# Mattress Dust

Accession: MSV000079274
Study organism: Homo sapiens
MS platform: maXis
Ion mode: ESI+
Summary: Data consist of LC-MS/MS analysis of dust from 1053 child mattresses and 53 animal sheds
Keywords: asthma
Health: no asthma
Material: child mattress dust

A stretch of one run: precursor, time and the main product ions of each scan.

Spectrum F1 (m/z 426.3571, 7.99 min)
95.086[8]
109.103[6]
307.262[100]
308.265[27]
426.356[15]

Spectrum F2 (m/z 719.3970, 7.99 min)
139.073[1]
161.094[3]
162.099[1]
171.062[1]
199.090[3]
215.087[1]
232.089[2]
243.119[2]
303.140[1]
331.173[2]
375.199[2]
435.213[2]
477.267[1]
719.397[100]

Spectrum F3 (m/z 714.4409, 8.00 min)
133.087[14]
134.085[4]
135.081[13]
149.096[5]
161.095[100]
162.100[13]
177.111[5]
697.416[6]
714.441[8]

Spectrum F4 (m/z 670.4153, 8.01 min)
133.089[5]
135.080[5]
143.084[5]
146.071[5]
161.095[100]
162.100[20]
177.114[11]
187.111[6]
653.382[4]

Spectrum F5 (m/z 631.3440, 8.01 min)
155.069[4]
156.073[4]
161.094[4]
162.100[2]
171.063[3]
186.085[2]
243.121[2]
259.115[2]
331.169[3]
347.165[3]
375.201[3]
389.209[2]
495.256[3]
631.345[100]

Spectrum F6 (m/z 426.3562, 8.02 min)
95.085[4]
109.100[9]
307.262[100]
308.265[25]
426.355[17]

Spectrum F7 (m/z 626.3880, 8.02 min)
105.070[5]
133.085[6]
133.100[10]
146.071[4]
149.095[4]
161.096[100]
162.099[15]
177.113[5]
187.113[5]
609.367[5]

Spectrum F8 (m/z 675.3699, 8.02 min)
127.033[4]
675.368[100]

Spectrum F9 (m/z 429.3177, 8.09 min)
95.086[3]
109.102[3]
307.261[12]
308.264[19]
323.311[4]
426.351[3]
427.356[6]
429.317[100]

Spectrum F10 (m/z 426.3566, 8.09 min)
95.085[6]
109.101[6]
167.068[4]
307.262[100]
308.265[26]
309.272[5]
322.308[30]
323.310[9]
426.357[19]

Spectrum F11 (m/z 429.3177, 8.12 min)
307.261[13]
308.264[8]
309.270[3]
427.368[3]
429.317[100]

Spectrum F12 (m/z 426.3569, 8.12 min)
95.087[4]
99.045[5]
107.084[6]
109.101[5]
121.104[7]
133.098[4]
167.071[6]
245.224[5]
307.262[100]
308.265[20]
309.261[9]
322.307[16]
426.357[21]

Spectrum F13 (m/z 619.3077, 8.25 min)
499.359[5]
617.360[6]
619.306[100]

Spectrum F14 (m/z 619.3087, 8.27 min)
133.087[1]
499.354[3]
500.361[1]
617.373[2]
619.309[100]

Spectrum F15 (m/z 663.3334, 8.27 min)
543.383[7]
545.400[2]
663.335[100]

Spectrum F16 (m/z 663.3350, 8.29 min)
177.109[1]
543.385[5]
544.393[3]
561.397[2]
562.398[1]
563.402[2]
663.334[100]

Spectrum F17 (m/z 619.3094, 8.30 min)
177.113[7]
221.136[6]
499.361[10]
500.356[5]
617.364[7]
619.307[100]

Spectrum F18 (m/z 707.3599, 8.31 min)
587.410[5]
605.433[4]
607.427[4]
705.448[3]
707.362[100]

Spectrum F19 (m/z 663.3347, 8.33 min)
133.091[6]
561.398[4]
661.456[5]
663.336[100]

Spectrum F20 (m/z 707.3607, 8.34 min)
606.420[3]
607.426[3]
705.460[3]
707.362[100]

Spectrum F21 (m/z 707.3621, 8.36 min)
133.085[8]
221.134[4]
605.425[8]
607.430[4]
705.465[4]
707.361[100]

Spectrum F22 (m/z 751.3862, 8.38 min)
651.456[8]
751.386[100]

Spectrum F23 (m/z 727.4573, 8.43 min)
649.437[5]
727.461[100]

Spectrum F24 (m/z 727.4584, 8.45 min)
649.435[5]
727.459[100]

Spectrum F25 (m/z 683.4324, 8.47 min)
683.432[100]

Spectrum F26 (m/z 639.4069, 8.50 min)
553.298[1]
639.408[100]

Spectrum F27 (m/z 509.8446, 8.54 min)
507.328[100]
508.333[35]

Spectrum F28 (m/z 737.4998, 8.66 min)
177.112[3]
737.500[100]

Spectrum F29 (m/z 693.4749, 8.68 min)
177.107[1]
693.475[100]

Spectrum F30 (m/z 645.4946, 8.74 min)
133.084[100]
169.189[36]
177.111[76]
257.251[23]

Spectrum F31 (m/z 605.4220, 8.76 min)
605.422[100]

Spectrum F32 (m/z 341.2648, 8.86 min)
106.087[2]
283.262[8]
326.303[4]
341.265[100]

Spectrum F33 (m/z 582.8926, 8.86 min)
133.085[100]
144.076[43]
146.094[30]
166.092[32]
177.110[89]
183.209[26]
188.104[27]
221.137[41]
333.186[37]
375.205[30]
569.308[28]

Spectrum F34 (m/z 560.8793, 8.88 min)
133.086[100]
134.097[27]
144.076[71]
166.090[28]
177.111[70]
188.103[37]
221.135[37]
289.154[29]
333.191[68]
377.214[39]
421.233[35]
465.265[26]
523.260[30]

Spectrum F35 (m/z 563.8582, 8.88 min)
133.088[8]
144.073[5]
177.113[6]
289.161[6]
333.187[10]
377.210[6]
457.310[5]
463.243[5]
561.398[39]
563.858[100]

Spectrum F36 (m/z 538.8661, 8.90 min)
133.085[92]
144.077[57]
166.088[47]
175.092[25]
177.110[31]
183.213[33]
210.117[23]
215.128[54]
221.136[36]
283.265[100]
289.162[40]
333.190[47]
377.216[53]
419.223[34]

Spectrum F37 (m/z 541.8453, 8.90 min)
133.087[11]
144.074[6]
166.090[10]
177.111[5]
215.127[40]
216.126[6]
283.261[44]
284.267[8]
419.221[5]
541.844[100]

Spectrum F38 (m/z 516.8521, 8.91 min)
102.070[26]
124.084[28]
133.087[89]
144.076[66]
166.088[42]
177.111[100]
188.103[32]
221.139[64]
289.156[34]
311.289[32]
333.189[71]
334.192[29]
377.211[71]
378.212[33]

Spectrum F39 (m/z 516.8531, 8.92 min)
133.085[100]
134.094[17]
144.076[52]
166.089[15]
177.111[35]
221.136[19]
289.161[32]
311.295[15]
333.188[41]
334.196[17]
377.213[38]
413.134[15]
421.234[16]
515.353[20]

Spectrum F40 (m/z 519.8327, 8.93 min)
133.086[9]
144.073[8]
177.111[4]
188.103[4]
289.162[6]
421.236[4]
457.311[5]
517.368[23]
519.832[100]

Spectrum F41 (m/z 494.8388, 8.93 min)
124.083[19]
133.086[79]
144.074[61]
166.089[67]
177.111[100]
221.142[28]
289.162[32]
333.187[96]
334.191[25]
375.201[32]
377.214[34]
419.225[19]

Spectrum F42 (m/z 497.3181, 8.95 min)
133.085[5]
144.076[5]
166.090[3]
177.110[8]
221.136[3]
289.161[4]
333.188[4]
377.214[4]
413.280[2]
481.259[3]
482.258[2]
494.308[3]
494.808[3]
497.317[100]

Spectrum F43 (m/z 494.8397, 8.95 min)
122.067[20]
124.079[16]
133.086[79]
144.078[49]
155.097[16]
166.088[29]
177.111[100]
221.134[27]
289.164[21]
333.185[26]
375.193[19]
377.215[33]
378.210[19]
481.260[24]

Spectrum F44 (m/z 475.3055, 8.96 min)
131.072[2]
133.087[5]
144.075[7]
166.089[3]
177.111[6]
188.103[3]
221.144[3]
233.070[3]
333.188[6]
377.214[5]
421.238[3]
472.301[5]
473.343[10]
475.306[100]

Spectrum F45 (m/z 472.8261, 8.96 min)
133.087[100]
134.091[25]
144.077[62]
166.089[26]
177.110[81]
221.138[44]
289.162[38]
290.159[25]
311.292[32]
333.184[70]
375.202[37]
377.213[51]
421.239[30]
437.230[30]

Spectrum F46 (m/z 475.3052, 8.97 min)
133.086[4]
144.075[6]
177.111[3]
188.103[3]
282.277[3]
289.159[6]
290.159[2]
333.186[7]
377.207[5]
378.214[2]
472.296[3]
472.799[2]
473.338[3]
475.304[100]

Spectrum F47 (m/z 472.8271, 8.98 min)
131.071[18]
133.085[100]
144.077[76]
166.092[34]
177.111[67]
221.138[22]
282.285[20]
289.162[31]
331.172[19]
333.186[54]
334.185[19]
377.211[41]
399.266[16]
419.220[36]

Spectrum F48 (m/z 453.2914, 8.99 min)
133.088[3]
144.074[5]
166.087[3]
177.110[8]
221.136[4]
289.159[5]
333.187[5]
450.280[3]
450.791[5]
453.291[100]

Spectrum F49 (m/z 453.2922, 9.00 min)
133.087[9]
144.075[5]
177.110[7]
188.104[4]
221.135[3]
333.183[5]
450.285[3]
450.781[4]
451.290[3]
453.291[100]

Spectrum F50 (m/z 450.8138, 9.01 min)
133.085[76]
144.076[62]
177.111[82]
221.136[73]
289.157[42]
333.191[100]
377.216[37]
419.214[33]

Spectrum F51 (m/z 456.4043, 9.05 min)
337.308[100]
338.312[19]
453.795[5]
456.402[16]

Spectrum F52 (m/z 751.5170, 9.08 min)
133.085[1]
751.517[100]

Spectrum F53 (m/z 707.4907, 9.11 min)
177.113[1]
707.491[100]

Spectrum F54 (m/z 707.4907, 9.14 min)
133.086[1]
707.491[100]

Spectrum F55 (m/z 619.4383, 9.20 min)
533.330[1]
619.438[100]

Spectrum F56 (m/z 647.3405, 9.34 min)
133.085[1]
527.392[5]
528.395[2]
647.341[100]

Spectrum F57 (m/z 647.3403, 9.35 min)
527.391[4]
645.431[1]
647.340[100]

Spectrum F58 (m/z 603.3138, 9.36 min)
283.261[4]
483.361[6]
523.355[4]
603.313[100]

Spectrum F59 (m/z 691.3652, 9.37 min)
571.418[4]
572.423[2]
691.368[100]

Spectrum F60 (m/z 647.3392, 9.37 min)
527.392[6]
528.392[3]
647.340[100]

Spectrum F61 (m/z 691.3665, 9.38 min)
571.419[6]
591.430[3]
691.365[100]

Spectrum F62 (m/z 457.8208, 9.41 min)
144.078[53]
309.276[100]
337.314[35]
339.318[37]
377.209[39]
437.225[49]

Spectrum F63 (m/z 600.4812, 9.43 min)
215.127[100]
216.130[13]
311.293[98]
312.298[23]
600.480[37]

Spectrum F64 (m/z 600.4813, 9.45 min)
215.127[84]
216.129[11]
311.294[100]
312.297[21]
600.478[22]

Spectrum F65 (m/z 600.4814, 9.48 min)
215.127[100]
216.130[14]
311.294[100]
312.296[22]
313.301[4]
600.479[31]

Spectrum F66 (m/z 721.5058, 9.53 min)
720.108[2]
721.505[100]

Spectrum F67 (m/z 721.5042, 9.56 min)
166.087[5]
721.503[100]

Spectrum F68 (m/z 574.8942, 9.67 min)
133.085[42]
144.076[30]
166.087[100]
177.111[57]
188.104[20]
210.118[19]
215.130[21]
221.135[22]
377.215[25]
419.219[20]

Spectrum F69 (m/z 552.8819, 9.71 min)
133.086[100]
166.089[54]
177.111[56]
188.104[39]
221.138[48]
375.194[39]
377.209[42]

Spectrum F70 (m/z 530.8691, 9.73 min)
124.078[26]
133.086[83]
144.076[56]
166.087[44]
177.111[100]
188.105[43]
221.136[47]
289.159[38]
333.188[49]
377.213[47]
457.310[27]
525.286[45]

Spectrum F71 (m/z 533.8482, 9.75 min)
133.087[10]
144.073[6]
177.114[12]
289.166[8]
333.190[7]
378.221[7]
533.847[100]

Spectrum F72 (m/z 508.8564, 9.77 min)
124.082[40]
133.087[81]
144.077[100]
177.112[42]
188.102[32]
221.140[42]
289.162[46]
377.213[49]
419.232[39]
429.284[30]
463.250[30]
481.255[33]
501.334[33]

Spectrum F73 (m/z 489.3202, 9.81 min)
133.086[8]
144.076[8]
177.109[10]
289.161[5]
363.171[6]
377.216[7]
421.245[6]
481.258[11]
487.341[5]
489.320[100]

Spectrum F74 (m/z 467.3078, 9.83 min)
133.085[15]
144.074[13]
221.140[11]
377.219[13]
419.226[8]
437.232[8]
467.306[100]

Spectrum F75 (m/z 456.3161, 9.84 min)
325.305[32]
339.325[100]
340.330[30]

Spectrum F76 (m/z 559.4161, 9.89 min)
161.096[5]
559.417[100]

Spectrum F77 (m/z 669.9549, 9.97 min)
131.068[36]
133.085[100]
134.090[34]
144.078[52]
166.089[59]
177.111[58]
188.102[37]
221.136[34]
333.183[47]
377.207[100]

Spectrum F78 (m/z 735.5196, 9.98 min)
735.519[100]

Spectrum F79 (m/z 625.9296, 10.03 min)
133.086[100]
144.078[41]
166.093[65]
177.110[58]
188.103[46]
210.113[26]
221.134[26]
283.263[39]
284.269[25]
333.184[35]
377.215[61]
378.213[35]
421.237[55]
551.306[28]

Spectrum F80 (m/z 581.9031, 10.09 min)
133.086[88]
144.078[35]
146.091[26]
166.088[38]
177.114[66]
221.137[35]
283.262[100]
284.264[42]
311.293[26]
333.188[25]
377.209[24]
421.247[18]
437.243[17]
569.308[20]

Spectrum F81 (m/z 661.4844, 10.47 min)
133.085[3]
661.483[100]

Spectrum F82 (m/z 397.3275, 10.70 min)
352.390[5]
382.405[13]
397.327[100]

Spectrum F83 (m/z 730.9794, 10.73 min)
144.077[16]
166.092[9]
177.111[14]
377.219[14]
730.974[100]

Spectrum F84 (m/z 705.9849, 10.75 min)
133.085[100]
144.077[32]
166.088[81]
175.096[27]
177.111[68]
188.102[61]
210.111[36]
283.184[28]
333.188[53]
377.215[24]

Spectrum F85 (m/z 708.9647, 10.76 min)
133.082[4]
144.077[7]
166.090[12]
188.103[5]
377.220[4]
378.209[6]
421.246[7]
708.964[100]

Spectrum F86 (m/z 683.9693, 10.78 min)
133.085[68]
144.077[100]
166.094[50]
169.198[23]
177.112[90]
188.102[36]
221.135[64]
265.168[25]
276.146[25]
333.180[29]
421.239[27]

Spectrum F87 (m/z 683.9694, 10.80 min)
117.090[20]
133.085[81]
144.075[34]
166.088[26]
177.112[100]
210.116[25]
221.137[22]
232.129[22]
253.286[17]
265.159[20]
377.211[29]

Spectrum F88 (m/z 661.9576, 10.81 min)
133.085[100]
144.075[63]
166.086[58]
177.112[67]
188.108[33]
199.094[32]
210.116[52]
221.137[32]
333.184[49]
377.213[53]
471.327[39]

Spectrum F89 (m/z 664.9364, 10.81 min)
133.086[12]
144.076[13]
155.174[6]
166.087[14]
177.111[10]
377.209[6]
664.935[100]

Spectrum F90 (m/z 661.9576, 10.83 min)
133.085[100]
144.077[78]
166.088[47]
177.111[82]
178.119[35]
188.102[35]
210.114[27]
221.139[22]
232.126[27]
333.191[27]
375.200[21]
377.210[38]
499.367[22]
659.470[33]

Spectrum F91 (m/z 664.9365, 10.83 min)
133.083[5]
144.073[6]
166.087[5]
177.112[6]
210.116[4]
221.135[4]
377.208[4]
664.934[100]
